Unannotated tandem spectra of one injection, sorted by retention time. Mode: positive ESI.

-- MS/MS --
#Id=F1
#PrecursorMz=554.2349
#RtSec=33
310.129 ... 100
292.119 ... 24
328.140 ... 19
311.132 ... 17
264.124 ... 12
166.087 ... 8
178.087 ... 6
293.122 ... 4
329.143 ... 3
282.135 ... 3

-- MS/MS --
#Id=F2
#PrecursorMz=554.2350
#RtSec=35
310.129 ... 100
292.119 ... 25
328.140 ... 21
311.132 ... 17
264.124 ... 12
166.087 ... 8
178.087 ... 6
293.122 ... 5
329.143 ... 3
282.134 ... 3

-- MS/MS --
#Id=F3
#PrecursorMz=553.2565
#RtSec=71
307.167 ... 100
355.187 ... 73
517.239 ... 41
230.138 ... 33
309.181 ... 31
392.192 ... 30
324.157 ... 24
373.197 ... 24
308.167 ... 19
212.092 ... 18
144.067 ... 18
325.137 ... 16
231.099 ... 15
116.070 ... 14

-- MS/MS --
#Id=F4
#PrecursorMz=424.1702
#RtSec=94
314.085 ... 100
341.154 ... 93
389.176 ... 65
343.165 ... 48
259.096 ... 47
296.075 ... 46
182.063 ... 45
337.136 ... 44
164.070 ... 41
212.075 ... 39
371.164 ... 38
248.094 ... 37
263.144 ... 33
230.137 ... 31

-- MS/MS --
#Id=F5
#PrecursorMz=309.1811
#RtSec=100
204.103 ... 100
250.110 ... 53
205.103 ... 15
131.051 ... 14
186.091 ... 9
132.079 ... 9
103.058 ... 7
107.050 ... 7
144.083 ... 7
149.059 ... 6
136.039 ... 5
163.053 ... 5

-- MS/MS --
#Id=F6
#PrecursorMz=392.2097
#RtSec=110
230.139 ... 100
307.166 ... 22
355.187 ... 21
231.144 ... 19
212.130 ... 17
164.108 ... 9
248.146 ... 8
116.072 ... 7
356.189 ... 7
196.136 ... 5
373.201 ... 5
128.108 ... 5
166.089 ... 5
242.103 ... 5

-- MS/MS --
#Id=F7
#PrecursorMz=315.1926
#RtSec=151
315.192 ... 100
137.072 ... 16
149.062 ... 13
95.061 ... 13
155.082 ... 12
269.155 ... 10
109.076 ... 9
195.112 ... 9
140.055 ... 8
105.034 ... 8
209.132 ... 7
201.111 ... 7
81.047 ... 6
297.181 ... 6

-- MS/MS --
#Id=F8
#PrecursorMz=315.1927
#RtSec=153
315.193 ... 100
155.079 ... 16
269.148 ... 15
137.072 ... 14
109.078 ... 12
95.063 ... 10
149.063 ... 9
201.121 ... 9
209.127 ... 8
195.116 ... 8
183.112 ... 6
251.140 ... 5
149.011 ... 5
81.046 ... 5

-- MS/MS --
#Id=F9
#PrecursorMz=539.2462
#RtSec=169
503.222 ... 100
521.234 ... 99
485.213 ... 80
455.205 ... 73
311.161 ... 61
359.181 ... 61
341.172 ... 48
437.194 ... 31
293.150 ... 29
522.238 ... 26
504.222 ... 25
215.138 ... 23
184.097 ... 22
486.220 ... 22

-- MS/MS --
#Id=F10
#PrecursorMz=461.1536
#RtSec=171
461.156 ... 100
314.085 ... 33
371.124 ... 14
443.142 ... 12
296.074 ... 11
315.084 ... 8
224.049 ... 7
459.198 ... 7
299.107 ... 6
254.105 ... 5
285.126 ... 5
330.150 ... 5
339.121 ... 5
458.181 ... 4

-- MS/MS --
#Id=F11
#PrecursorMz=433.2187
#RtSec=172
401.193 ... 100
402.197 ... 20
431.184 ... 17
357.164 ... 16
287.158 ... 16
353.169 ... 11
383.181 ... 9
287.127 ... 7
340.167 ... 7
430.191 ... 6
415.204 ... 6
329.174 ... 5
269.111 ... 5
285.147 ... 5

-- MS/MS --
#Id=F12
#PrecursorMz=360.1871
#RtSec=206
299.153 ... 100
213.125 ... 63
120.082 ... 49
300.157 ... 34
116.072 ... 22
198.068 ... 20
298.143 ... 18
217.135 ... 17
254.157 ... 17
343.103 ... 17
185.084 ... 14
232.070 ... 14
186.091 ... 11
211.099 ... 11

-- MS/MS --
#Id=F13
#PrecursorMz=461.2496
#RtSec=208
429.224 ... 100
430.226 ... 28
383.182 ... 11
315.190 ... 9
353.174 ... 9
385.202 ... 8
443.241 ... 8
459.207 ... 7
415.209 ... 6
269.150 ... 6
393.117 ... 6
386.203 ... 6
315.156 ... 6
365.168 ... 6

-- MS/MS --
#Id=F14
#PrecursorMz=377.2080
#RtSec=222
377.207 ... 100
229.155 ... 22
299.174 ... 11
359.194 ... 8
211.147 ... 7
151.123 ... 7
131.049 ... 6
193.135 ... 5
103.056 ... 5
227.083 ... 5
107.049 ... 5
316.160 ... 5
329.188 ... 5
245.095 ... 5

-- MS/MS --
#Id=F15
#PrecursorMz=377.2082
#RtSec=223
377.206 ... 100
229.157 ... 16
245.093 ... 13
227.079 ... 12
253.060 ... 12
271.076 ... 11
127.040 ... 11
200.071 ... 10
316.144 ... 7
103.056 ... 7
151.124 ... 7
263.098 ... 6
225.071 ... 6
211.144 ... 6

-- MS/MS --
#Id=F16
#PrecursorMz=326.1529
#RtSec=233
195.093 ... 100
285.125 ... 49
326.152 ... 30
207.091 ... 29
248.120 ... 21
193.077 ... 18
283.178 ... 17
255.186 ... 16
196.096 ... 14
234.103 ... 12
105.069 ... 12
206.086 ... 10
186.130 ... 9
205.099 ... 7

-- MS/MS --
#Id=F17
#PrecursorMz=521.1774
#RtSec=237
279.077 ... 100
309.088 ... 79
327.099 ... 54
251.081 ... 18
280.080 ... 18
310.090 ... 15
489.146 ... 14
328.102 ... 13
281.093 ... 12
291.078 ... 9
261.063 ... 9
315.157 ... 6
490.151 ... 6
299.108 ... 6

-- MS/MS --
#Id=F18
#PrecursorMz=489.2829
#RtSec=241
457.254 ... 100
458.256 ... 27
381.205 ... 20
411.213 ... 17
315.194 ... 14
413.225 ... 9
439.246 ... 8
343.189 ... 6
269.147 ... 6
393.202 ... 6
489.287 ... 6
398.184 ... 5
412.214 ... 5
487.203 ... 5

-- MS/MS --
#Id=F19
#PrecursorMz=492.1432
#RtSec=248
309.088 ... 100
331.150 ... 42
410.134 ... 37
279.077 ... 33
338.117 ... 32
362.114 ... 32
310.091 ... 29
426.114 ... 28
327.094 ... 20
282.098 ... 19
181.052 ... 18
428.148 ... 18
170.063 ... 16
144.081 ... 16

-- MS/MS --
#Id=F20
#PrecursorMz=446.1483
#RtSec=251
263.083 ... 100
281.092 ... 68
309.088 ... 61
382.130 ... 34
264.084 ... 32
291.078 ... 27
282.097 ... 17
327.100 ... 14
428.146 ... 14
400.139 ... 13
354.134 ... 11
310.096 ... 10
383.132 ... 10
299.103 ... 7

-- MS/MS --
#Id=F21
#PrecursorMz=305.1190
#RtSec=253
263.082 ... 100
206.086 ... 17
116.072 ... 10
264.086 ... 9
180.073 ... 9
207.092 ... 9
281.096 ... 9
204.096 ... 8
175.118 ... 7
235.084 ... 6
103.055 ... 6
290.091 ... 6
186.087 ... 6
70.068 ... 5

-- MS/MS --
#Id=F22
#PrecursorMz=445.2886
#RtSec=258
309.087 ... 100
327.098 ... 54
333.080 ... 44
299.103 ... 43
428.147 ... 28
310.090 ... 25
291.076 ... 25
281.093 ... 23
328.098 ... 15
414.128 ... 12
279.077 ... 11
263.080 ... 11
255.077 ... 10
300.106 ... 9

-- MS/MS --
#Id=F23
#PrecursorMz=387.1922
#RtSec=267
221.129 ... 100
387.191 ... 91
131.050 ... 26
175.123 ... 24
103.054 ... 23
107.049 ... 21
239.140 ... 17
339.135 ... 15
222.133 ... 13
148.079 ... 8
146.062 ... 8
193.129 ... 7
120.080 ... 5
340.134 ... 5

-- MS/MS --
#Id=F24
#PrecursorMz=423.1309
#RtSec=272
263.082 ... 100
281.093 ... 34
309.087 ... 22
264.087 ... 17
291.076 ... 7
282.095 ... 6
405.121 ... 5
310.092 ... 5
206.084 ... 4
235.087 ... 4
247.087 ... 3
406.115 ... 3

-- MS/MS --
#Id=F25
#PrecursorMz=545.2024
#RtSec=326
513.177 ... 100
327.099 ... 85
299.104 ... 85
514.182 ... 32
309.087 ... 25
495.165 ... 21
281.094 ... 17
328.100 ... 16
300.106 ... 14
467.171 ... 12
496.167 ... 12
465.159 ... 9
515.187 ... 9
251.081 ... 8

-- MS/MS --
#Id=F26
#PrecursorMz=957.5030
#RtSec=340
455.353 ... 100
441.376 ... 99
423.364 ... 80
141.018 ... 37
437.344 ... 34
439.359 ... 28
163.061 ... 27
424.365 ... 26
456.356 ... 25
599.392 ... 21
442.379 ... 20
159.028 ... 20
219.175 ... 17
457.367 ... 16

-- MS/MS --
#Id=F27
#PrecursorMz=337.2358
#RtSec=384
337.236 ... 100
238.576 ... 6

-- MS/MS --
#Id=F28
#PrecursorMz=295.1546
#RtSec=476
221.081 ... 100
239.093 ... 72
179.036 ... 35
203.070 ... 27
179.072 ... 16
175.076 ... 12
222.084 ... 11
240.097 ... 11
183.031 ... 8
151.040 ... 6
119.051 ... 4
180.042 ... 4
147.078 ... 4

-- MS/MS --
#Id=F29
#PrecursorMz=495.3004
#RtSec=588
495.301 ... 100
242.287 ... 2

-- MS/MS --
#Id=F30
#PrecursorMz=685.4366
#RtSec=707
685.436 ... 100
685.303 ... 1

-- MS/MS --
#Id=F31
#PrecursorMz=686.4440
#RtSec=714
686.449 ... 100
670.785 ... 9
671.467 ... 6
684.439 ... 5

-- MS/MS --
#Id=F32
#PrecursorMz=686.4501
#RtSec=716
686.450 ... 100
671.115 ... 7
670.783 ... 6

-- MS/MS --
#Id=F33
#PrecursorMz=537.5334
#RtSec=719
282.280 ... 100
299.306 ... 22
283.283 ... 18
281.295 ... 13
537.537 ... 6
300.310 ... 4

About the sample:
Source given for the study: food fermentation metagenome
Instrument: maXis
Study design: Untargeted LC-MS/MS metabolomics of a plate of fermented food samples (pickles, yogurt, tempeh, miso, bread, chocolate, salami and others) from the Global FoodOmics project. Samples are ethanol extracts with no designed treatment comparison; foods differ by type.
Preparation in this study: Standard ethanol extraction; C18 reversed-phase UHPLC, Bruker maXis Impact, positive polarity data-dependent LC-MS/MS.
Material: Soybean_derived_products
Food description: 5 Fermented soybean chili paste back
Extract: ethanol
Method: maXis Impact, C18 RP-UHPLC, positive mode LC-MS/MS
Dose: 10 uL injection
Title: GFOP - Food - Plate4 fermented
MassIVE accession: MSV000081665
